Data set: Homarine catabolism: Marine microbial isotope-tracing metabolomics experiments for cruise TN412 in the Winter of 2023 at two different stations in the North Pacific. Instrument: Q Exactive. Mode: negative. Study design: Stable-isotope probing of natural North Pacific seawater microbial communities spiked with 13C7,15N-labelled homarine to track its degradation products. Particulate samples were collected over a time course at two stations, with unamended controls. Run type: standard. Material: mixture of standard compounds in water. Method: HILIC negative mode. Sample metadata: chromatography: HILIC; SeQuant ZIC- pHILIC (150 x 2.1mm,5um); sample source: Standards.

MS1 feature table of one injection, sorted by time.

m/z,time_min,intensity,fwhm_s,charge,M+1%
166.062,11.20,6.2e4,11,-,-
76.987,11.21,7.5e4,5,-,-
84.044,11.21,4.7e4,4,-,-
61.001,11.23,2.5e5,6,-,-
262.908,11.23,5.1e4,26,-,-
182.955,11.26,4.6e4,23,-,-
304.921,11.28,4.5e4,18,-,-
117.045,11.29,3.9e4,9,-,-
181.958,11.31,4.2e4,11,-,-
115.003,11.32,1.8e5,15,-,-
176.043,11.32,5.8e4,17,-,-
76.969,11.34,4.9e5,23,-,-
93.045,11.35,4.8e4,53,-,-
96.984,11.37,4.3e4,42,-,-
122.035,11.38,2.5e5,9,-,-
110.035,11.38,2.5e5,7,-,-
65.997,11.38,2.0e5,6,-,-
174.067,11.38,6.6e4,20,-,-
98.035,11.38,6.2e4,6,-,-
210.078,11.38,5.8e4,6,-,-
147.030,11.38,5.0e4,35,-,-
143.035,11.38,3.9e4,16,-,-
243.100,11.38,3.9e4,4,-,-
189.078,11.40,1.4e5,14,-,-
116.024,11.40,1.2e5,7,-,-
89.013,11.40,1.1e5,6,-,-
71.013,11.40,8.4e4,16,-,-
158.046,11.40,6.2e4,41,-,-
225.089,11.40,6.1e4,11,-,-
228.089,11.40,6.0e4,14,-,-
188.057,11.40,4.0e4,19,-,-
124.050,11.43,9.5e4,5,-,-
203.056,11.43,5.4e4,16,-,-
138.030,11.43,5.1e4,18,-,-
332.084,11.43,5.0e4,14,-,-
115.039,11.45,8.9e4,22,-,-
310.102,11.46,1.0e5,13,-,-
117.018,11.48,3.8e5,14,-,-
289.124,11.48,2.1e5,12,-,-
154.947,11.48,1.4e5,24,-,-
